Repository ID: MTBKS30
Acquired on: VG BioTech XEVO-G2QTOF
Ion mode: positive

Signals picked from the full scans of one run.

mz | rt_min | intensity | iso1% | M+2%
378.217 | 3.13 | 6.1e2 | - | -
153.090 | 3.13 | 4.3e2 | - | -
165.054 | 3.14 | 1.3e3 | - | -
365.062 | 3.14 | 6.3e2 | - | -
171.100 | 3.14 | 6.1e2 | - | -
344.134 | 3.14 | 4.5e2 | - | -
147.043 | 3.15 | 1.5e3 | - | -
611.156 | 3.16 | 9.4e2 | - | -
472.242 | 3.17 | 8.5e2 | - | -
354.087 | 3.18 | 5.5e2 | - | -
325.072 | 3.18 | 4.3e2 | - | -
219.101 | 3.19 | 1.2e3 | - | -
535.145 | 3.19 | 6.7e2 | - | -
387.202 | 3.24 | 5.7e2 | - | -
207.137 | 3.25 | 1.5e3 | - | -
158.960 | 3.25 | 9.3e2 | - | -
210.149 | 3.25 | 5.6e2 | - | -
217.155 | 3.25 | 7.1e2 | - | -
225.151 | 3.25 | 5.3e2 | - | -
420.187 | 3.26 | 1.7e3 | 22 | -
517.129 | 3.26 | 4.3e2 | - | -
441.115 | 3.27 | 2.1e3 | - | -
478.150 | 3.30 | 1.2e3 | 61 | -
293.114 | 3.30 | 1.1e3 | 14 | -
423.185 | 3.30 | 6.5e2 | - | -
478.644 | 3.30 | 4.8e2 | - | -
293.118 | 3.31 | 1.1e3 | 13 | -
478.154 | 3.32 | 9.2e2 | 33 | -
595.176 | 3.32 | 7.4e2 | - | -
595.165 | 3.32 | 9.0e2 | - | -
355.112 | 3.32 | 5.8e2 | - | -
195.064 | 3.34 | 2.5e3 | - | -
207.065 | 3.34 | 1.1e3 | - | -
177.054 | 3.35 | 4.1e3 | 12 | -
395.074 | 3.35 | 6.0e2 | 29 | -
175.146 | 3.38 | 4.6e2 | - | -
163.039 | 3.40 | 5.7e4 | 10 | 1
355.103 | 3.40 | 9.1e3 | - | -
179.033 | 3.40 | 4.9e3 | - | -
353.087 | 3.40 | 4.0e3 | 28 | -
393.058 | 3.40 | 3.4e3 | - | -
193.071 | 3.40 | 2.2e3 | - | -
391.043 | 3.40 | 2.1e3 | - | -
181.049 | 3.40 | 1.9e3 | - | -
209.153 | 3.40 | 1.4e3 | - | -
559.613 | 3.40 | 7.8e2 | - | -
647.202 | 3.40 | 7.7e2 | 18 | -
707.183 | 3.40 | 5.3e2 | 42 | -
145.027 | 3.40 | 5.0e2 | - | -
560.104 | 3.40 | 4.8e2 | - | -
762.116 | 3.41 | 5.8e2 | - | -
341.136 | 3.44 | 1.1e3 | - | -
240.159 | 3.45 | 4.9e4 | 14 | 2
140.107 | 3.45 | 4.7e2 | - | -
207.138 | 3.47 | 1.7e4 | 17 | -
189.127 | 3.47 | 2.3e3 | - | -
161.132 | 3.47 | 1.0e3 | - | -
149.095 | 3.47 | 1.0e3 | - | -
135.116 | 3.47 | 6.5e2 | - | -
179.143 | 3.47 | 5.2e2 | - | -
147.117 | 3.47 | 4.3e2 | - | -
425.157 | 3.48 | 2.3e3 | - | -
163.111 | 3.48 | 1.1e3 | - | -
325.071 | 3.48 | 4.2e2 | - | -
233.084 | 3.52 | 8.5e2 | - | -
147.043 | 3.53 | 8.5e3 | 11 | -
377.062 | 3.53 | 7.6e2 | - | -
235.180 | 3.54 | 3.6e4 | 17 | 1
197.117 | 3.54 | 9.7e2 | - | -
359.171 | 3.55 | 5.3e2 | - | -
337.092 | 3.57 | 7.7e2 | - | -
175.144 | 3.57 | 4.8e2 | - | -
158.961 | 3.61 | 8.4e2 | - | -
401.161 | 3.61 | 7.1e2 | - | -
932.240 | 3.66 | 7.5e3 | 48 | -
391.079 | 3.66 | 7.6e2 | - | -
934.224 | 3.67 | 6.1e2 | 81 | -
369.116 | 3.69 | 1.4e3 | - | -
177.054 | 3.69 | 2.8e3 | 9 | -
219.149 | 3.71 | 2.0e3 | - | -
919.239 | 3.73 | 6.2e2 | - | -
916.247 | 3.74 | 1.5e4 | 42 | 20
391.080 | 3.74 | 9.0e2 | - | -
611.161 | 3.75 | 1.2e3 | - | -
412.217 | 3.77 | 1.3e3 | 13 | -
440.252 | 3.77 | 6.1e2 | - | -
433.148 | 3.80 | 1.5e3 | - | -
377.065 | 3.80 | 1.3e3 | - | -
224.164 | 3.81 | 3.5e4 | 15 | -
147.043 | 3.81 | 1.1e4 | 9 | 1
197.116 | 3.82 | 9.7e2 | 15 | -
916.231 | 3.84 | 7.1e2 | - | -
650.225 | 3.84 | 1.0e3 | 27 | -
163.034 | 3.84 | 4.7e2 | - | -
284.128 | 3.85 | 3.8e3 | 14 | -
163.040 | 3.85 | 1.0e3 | - | -
572.262 | 3.85 | 5.4e2 | - | -
207.138 | 3.86 | 1.2e3 | - | -
225.149 | 3.87 | 2.1e3 | - | -
648.212 | 3.88 | 7.7e3 | 36 | 8
632.210 | 3.89 | 5.8e2 | 30 | -
177.054 | 3.90 | 1.4e3 | - | -
632.222 | 3.90 | 5.9e2 | - | -
611.163 | 3.93 | 7.9e3 | 19 | 7
303.050 | 3.93 | 2.6e3 | - | -
465.101 | 3.94 | 1.4e3 | 25 | -
370.241 | 3.94 | 6.3e2 | 26 | -
533.260 | 3.94 | 6.2e2 | - | -
535.145 | 3.94 | 4.9e2 | - | -
209.154 | 3.95 | 1.7e3 | 13 | -
314.139 | 3.95 | 8.6e2 | - | -
371.204 | 3.95 | 5.0e2 | - | -
163.131 | 3.95 | 4.8e2 | - | -
191.143 | 3.96 | 1.9e3 | 14 | -
133.100 | 3.96 | 7.9e2 | - | -
363.140 | 3.97 | 6.8e2 | - | -
343.077 | 3.99 | 8.0e2 | - | -
163.040 | 3.99 | 5.9e2 | - | -
343.083 | 4.00 | 6.4e2 | - | -
344.148 | 4.00 | 5.6e2 | - | -
219.103 | 4.02 | 7.7e2 | - | -
209.152 | 4.02 | 7.2e2 | - | -
581.150 | 4.02 | 1.6e3 | 26 | -
284.128 | 4.04 | 8.2e2 | - | -
446.185 | 4.04 | 5.0e2 | 42 | -
158.961 | 4.04 | 8.7e2 | - | -
572.275 | 4.04 | 6.6e2 | - | -
182.188 | 4.06 | 6.2e2 | - | -
226.178 | 4.06 | 5.9e2 | - | -
303.050 | 4.07 | 2.4e4 | 13 | -
465.103 | 4.07 | 1.8e4 | 23 | 2
606.280 | 4.10 | 2.4e3 | - | -
606.260 | 4.10 | 9.0e2 | - | -
607.271 | 4.10 | 6.2e2 | - | -
449.108 | 4.12 | 1.0e5 | 23 | 5
191.142 | 4.12 | 7.8e2 | - | -
898.210 | 4.13 | 1.0e3 | - | -
448.097 | 4.15 | 5.4e2 | - | -
643.166 | 4.18 | 4.7e2 | - | -
653.153 | 4.18 | 5.2e2 | 36 | -
613.186 | 4.18 | 4.4e2 | - | -
671.161 | 4.19 | 5.8e2 | - | -
613.195 | 4.19 | 6.8e2 | 51 | -
315.133 | 4.19 | 5.8e2 | - | -
595.174 | 4.20 | 9.4e2 | - | -
834.273 | 4.21 | 1.8e3 | 32 | -
834.294 | 4.21 | 7.2e2 | - | -
835.261 | 4.21 | 4.5e2 | - | -
581.208 | 4.21 | 1.8e3 | 39 | 6
595.158 | 4.21 | 5.9e2 | - | -
552.111 | 4.25 | 6.0e2 | - | -
209.158 | 4.25 | 4.7e2 | - | -
551.105 | 4.26 | 1.4e3 | - | -
450.118 | 4.26 | 4.7e2 | - | -
209.154 | 4.28 | 4.3e3 | 12 | -
151.111 | 4.28 | 4.5e2 | - | -
609.166 | 4.29 | 4.4e3 | 27 | -
529.207 | 4.29 | 1.4e3 | 27 | -
511.202 | 4.29 | 4.7e2 | - | -
627.174 | 4.30 | 5.5e3 | 37 | 10
254.153 | 4.31 | 8.4e2 | - | -
637.163 | 4.31 | 6.9e2 | 25 | -
655.171 | 4.32 | 8.7e2 | - | -
650.227 | 4.33 | 5.0e2 | - | -
483.206 | 4.34 | 1.0e3 | 44 | -
191.143 | 4.38 | 7.6e3 | 11 | -
133.101 | 4.38 | 3.8e3 | 10 | -
371.207 | 4.38 | 1.7e3 | - | -
409.163 | 4.38 | 1.1e3 | - | -
137.096 | 4.38 | 6.8e2 | - | -
450.109 | 4.38 | 4.6e2 | - | -
405.126 | 4.39 | 4.9e2 | - | -
317.066 | 4.42 | 8.2e2 | - | -
648.212 | 4.43 | 9.9e3 | 34 | -
479.120 | 4.44 | 7.2e2 | - | -
744.943 | 4.44 | 5.3e2 | - | -
610.174 | 4.44 | 4.3e2 | - | -
745.124 | 4.46 | 4.4e2 | - | -
609.165 | 4.46 | 1.4e3 | - | -
583.221 | 4.47 | 5.1e2 | - | -
834.277 | 4.48 | 2.4e3 | - | -
835.294 | 4.48 | 5.1e2 | - | -
433.113 | 4.49 | 1.2e4 | - | -
834.267 | 4.49 | 2.5e3 | - | -
416.263 | 4.52 | 2.3e3 | - | -
636.253 | 4.52 | 1.8e3 | 30 | -
191.142 | 4.54 | 1.1e4 | 14 | -
133.100 | 4.54 | 5.8e3 | 11 | -
209.153 | 4.54 | 3.6e3 | 16 | -
409.161 | 4.54 | 3.1e3 | - | -
137.095 | 4.54 | 2.8e3 | - | -
777.246 | 4.54 | 2.1e3 | - | -
636.248 | 4.54 | 1.9e3 | 28 | -
149.134 | 4.54 | 4.8e2 | - | -
211.168 | 4.55 | 1.1e3 | - | -
211.172 | 4.57 | 5.0e2 | - | -
463.123 | 4.58 | 7.4e3 | 25 | -
650.224 | 4.58 | 4.6e2 | - | -
705.231 | 4.59 | 6.4e2 | 30 | -
535.101 | 4.59 | 4.5e2 | 24 | -
608.288 | 4.62 | 4.7e2 | - | -
630.198 | 4.66 | 1.0e3 | - | -
777.249 | 4.66 | 6.5e2 | - | -
632.216 | 4.67 | 1.1e4 | 34 | 13
648.213 | 4.67 | 2.5e3 | 39 | -
604.261 | 4.67 | 4.8e2 | - | -
449.111 | 4.68 | 1.3e3 | 30 | -
630.204 | 4.68 | 6.9e2 | - | -
158.961 | 4.71 | 8.3e2 | - | -
545.202 | 4.72 | 7.6e2 | - | -
527.193 | 4.72 | 6.9e2 | - | -
834.279 | 4.72 | 5.4e2 | - | -
643.171 | 4.74 | 4.7e2 | 35 | -
457.204 | 4.75 | 6.4e2 | - | -
457.215 | 4.75 | 6.3e2 | 23 | -
632.217 | 4.76 | 9.7e2 | - | -
818.280 | 4.77 | 5.8e3 | 41 | 14
648.212 | 4.78 | 3.0e4 | 38 | -
762.288 | 4.79 | 4.3e2 | - | -
761.260 | 4.82 | 4.2e3 | 37 | 17
662.246 | 4.82 | 1.2e3 | - | -
834.277 | 4.83 | 8.9e3 | 37 | 15
565.212 | 4.85 | 7.2e3 | 32 | -
690.221 | 4.85 | 1.2e3 | - | -
519.208 | 4.85 | 5.4e2 | - | -
777.255 | 4.88 | 5.3e3 | 40 | 11
650.215 | 4.88 | 1.9e3 | - | -
483.201 | 4.90 | 7.4e2 | 34 | -
359.279 | 4.90 | 5.8e2 | - | -
778.240 | 4.90 | 5.5e2 | - | -
609.164 | 4.91 | 9.4e2 | 22 | -
483.208 | 4.91 | 6.7e2 | - | -
501.212 | 4.91 | 5.8e2 | - | -
457.201 | 4.92 | 5.6e2 | - | -
191.143 | 4.92 | 1.4e3 | - | -
439.198 | 4.93 | 1.4e3 | - | -
834.272 | 4.97 | 2.7e3 | 53 | 14
620.252 | 4.97 | 2.4e3 | 34 | -
111.020 | 5.00 | 8.9e2 | - | -
627.172 | 5.01 | 5.7e2 | - | -
510.191 | 5.04 | 8.7e2 | - | -
527.193 | 5.05 | 1.1e4 | 21 | 5
607.149 | 5.06 | 1.6e4 | 31 | 11
625.159 | 5.06 | 8.3e3 | 26 | 14
528.194 | 5.06 | 3.7e3 | 16 | -
546.203 | 5.06 | 6.6e2 | - | -
191.143 | 5.10 | 1.6e3 | 17 | -
632.217 | 5.12 | 1.6e4 | 36 | -
613.197 | 5.13 | 4.2e3 | 31 | 10
491.170 | 5.17 | 3.3e3 | 26 | -
818.282 | 5.17 | 2.3e3 | 46 | 14
481.187 | 5.17 | 1.7e3 | 31 | -
648.176 | 5.17 | 1.6e3 | - | -
589.136 | 5.17 | 1.1e3 | 28 | -
1017.352 | 5.17 | 5.4e2 | 64 | -
648.188 | 5.18 | 7.9e2 | 47 | -
589.145 | 5.18 | 7.7e2 | 40 | -
723.361 | 5.23 | 2.6e3 | - | -
509.181 | 5.24 | 1.1e4 | 32 | -
761.260 | 5.26 | 6.8e3 | 39 | -
597.204 | 5.27 | 1.4e3 | - | -
511.197 | 5.29 | 8.1e3 | 32 | 6
1137.366 | 5.29 | 6.4e3 | - | -
818.282 | 5.29 | 1.8e3 | - | -
1218.318 | 5.29 | 4.7e2 | - | -
591.155 | 5.31 | 3.6e4 | 30 | 10
609.165 | 5.31 | 1.2e4 | 30 | -
493.186 | 5.31 | 5.4e3 | 25 | -
483.202 | 5.31 | 2.5e3 | 31 | -
465.191 | 5.31 | 2.0e3 | - | -
1139.368 | 5.31 | 1.1e3 | - | -
529.203 | 5.31 | 8.8e2 | - | -
1119.351 | 5.31 | 6.1e2 | 64 | -
630.278 | 5.37 | 6.3e2 | - | -
553.247 | 5.38 | 2.2e3 | 32 | -
158.962 | 5.40 | 6.1e2 | - | -
565.210 | 5.41 | 6.9e3 | - | -
648.416 | 5.41 | 4.6e2 | 41 | -
567.216 | 5.42 | 6.4e2 | - | -
639.194 | 5.43 | 2.3e3 | - | -
566.214 | 5.44 | 1.9e3 | - | -
466.262 | 5.44 | 4.4e2 | - | -
593.171 | 5.46 | 6.6e2 | - | -
568.212 | 5.46 | 5.1e2 | - | -
1151.345 | 5.50 | 5.6e3 | - | -
509.182 | 5.50 | 4.1e3 | 27 | -
666.189 | 5.50 | 1.6e3 | 20 | -
568.222 | 5.50 | 1.2e3 | - | -
1053.380 | 5.50 | 7.9e2 | - | -
1169.324 | 5.50 | 5.2e2 | - | -
527.192 | 5.53 | 3.4e4 | 28 | 5
625.160 | 5.53 | 1.6e4 | 28 | 9
545.203 | 5.53 | 9.4e3 | - | -
1152.362 | 5.53 | 1.6e3 | - | -
1250.312 | 5.53 | 1.5e3 | - | -
1169.368 | 5.53 | 1.2e3 | 90 | -
1153.339 | 5.53 | 8.3e2 | - | -
547.205 | 5.53 | 6.7e2 | 15 | -
607.148 | 5.55 | 2.6e3 | 28 | -
579.190 | 5.63 | 5.0e2 | - | -
111.020 | 5.64 | 7.8e2 | - | -
158.961 | 5.64 | 7.1e2 | - | -
588.258 | 5.65 | 1.8e3 | 35 | -
588.264 | 5.65 | 1.9e3 | 33 | -
512.198 | 5.66 | 4.9e2 | - | -
509.180 | 5.70 | 7.3e3 | 32 | -
565.144 | 5.70 | 5.6e2 | - | -
527.191 | 5.71 | 4.2e3 | 28 | -
636.332 | 5.71 | 1.5e3 | - | -
544.221 | 5.71 | 5.6e2 | - | -
491.182 | 5.71 | 4.4e2 | - | -
549.229 | 5.71 | 4.3e2 | - | -
557.198 | 5.71 | 4.2e2 | - | -
636.322 | 5.72 | 2.2e3 | 42 | -
491.162 | 5.72 | 5.9e2 | - | -
510.190 | 5.72 | 1.7e3 | - | -
595.184 | 5.72 | 4.3e2 | - | -
503.210 | 5.74 | 1.4e3 | - | -
547.200 | 5.74 | 6.9e2 | 27 | -
597.200 | 5.79 | 8.2e3 | 30 | -
431.217 | 5.79 | 5.6e2 | - | -
547.185 | 5.79 | 5.3e2 | - | -
449.225 | 5.79 | 4.6e2 | - | -
530.232 | 5.80 | 4.8e2 | - | -
459.163 | 5.80 | 4.7e2 | - | -
609.165 | 5.85 | 4.2e4 | 33 | 12
483.202 | 5.85 | 2.2e4 | 27 | 6
1137.365 | 5.85 | 1.8e4 | - | -
511.197 | 5.85 | 7.1e3 | 28 | 5
529.208 | 5.85 | 6.9e3 | 27 | 10
1139.369 | 5.85 | 5.1e3 | 24 | -
1119.354 | 5.85 | 4.8e3 | 48 | -
650.192 | 5.85 | 2.2e3 | - | -
1217.322 | 5.85 | 1.4e3 | - | -
1040.400 | 5.85 | 7.4e2 | 19 | -
1039.393 | 5.85 | 7.0e2 | - | -
1022.390 | 5.85 | 6.0e2 | 21 | -
563.197 | 5.96 | 2.0e3 | 31 | 16
509.181 | 6.04 | 4.5e3 | 22 | -
544.215 | 6.05 | 1.2e3 | 30 | -
491.174 | 6.05 | 8.1e2 | - | -
572.244 | 6.05 | 4.2e2 | 25 | -
510.193 | 6.05 | 7.1e2 | - | -
510.179 | 6.06 | 7.3e2 | - | -
211.133 | 6.07 | 6.2e2 | - | -
609.162 | 6.09 | 7.8e2 | - | -
623.193 | 6.10 | 9.2e2 | 34 | 16
623.204 | 6.10 | 9.7e2 | - | -
623.188 | 6.13 | 6.3e2 | - | -
112.018 | 6.13 | 6.4e2 | - | -
158.961 | 6.15 | 7.5e2 | - | -
623.196 | 6.15 | 4.7e2 | - | -
401.360 | 6.16 | 5.2e2 | - | -
560.289 | 6.16 | 4.2e2 | 47 | -
497.215 | 6.17 | 5.0e2 | - | -
532.249 | 6.17 | 4.8e2 | 33 | -
400.357 | 6.17 | 1.3e3 | - | -
553.182 | 6.18 | 4.2e2 | - | -
511.197 | 6.22 | 6.1e2 | 31 | -
465.227 | 6.22 | 8.4e2 | 30 | -
675.230 | 6.24 | 5.5e2 | 27 | 15
674.227 | 6.25 | 1.7e3 | - | -
675.220 | 6.26 | 4.7e2 | - | -
707.368 | 6.29 | 2.2e3 | - | -
707.363 | 6.30 | 3.7e3 | 33 | 9
544.217 | 6.32 | 1.2e3 | - | -
510.183 | 6.33 | 7.3e2 | - | -
523.190 | 6.33 | 4.4e2 | - | -
509.181 | 6.34 | 2.7e3 | 28 | 4
219.174 | 6.35 | 5.0e2 | - | -
572.253 | 6.35 | 4.5e2 | - | -
293.210 | 6.39 | 9.8e2 | 18 | -
275.200 | 6.39 | 4.8e2 | - | -
158.961 | 6.39 | 7.2e2 | - | -
511.198 | 6.39 | 4.9e2 | - | -
516.257 | 6.40 | 4.7e2 | 27 | -
544.286 | 6.40 | 4.5e2 | - | -
515.225 | 6.44 | 5.2e2 | - | -
674.225 | 6.45 | 4.3e2 | - | -
529.185 | 6.46 | 1.1e3 | - | -
553.246 | 6.46 | 5.3e2 | 25 | 10
590.210 | 6.46 | 4.8e2 | - | -
529.192 | 6.47 | 1.2e3 | 39 | -
691.368 | 6.47 | 6.1e2 | 37 | -
709.370 | 6.47 | 1.5e3 | - | -
709.380 | 6.48 | 1.9e3 | 36 | 7
425.305 | 6.48 | 7.0e2 | - | -
589.212 | 6.49 | 1.6e3 | - | -
709.395 | 6.49 | 8.6e2 | - | -
443.315 | 6.49 | 6.6e2 | - | -
565.213 | 6.53 | 5.3e2 | 44 | 11
493.186 | 6.62 | 2.5e4 | 30 | 5
511.197 | 6.62 | 4.1e3 | 30 | -
556.259 | 6.62 | 4.7e2 | - | -
1021.390 | 6.62 | 4.6e2 | - | -
527.192 | 6.63 | 2.3e4 | 37 | 6
549.153 | 6.63 | 2.0e3 | 23 | -
509.179 | 6.63 | 1.1e3 | - | -
333.085 | 6.63 | 9.0e2 | 27 | -
449.199 | 6.63 | 8.8e2 | 29 | -
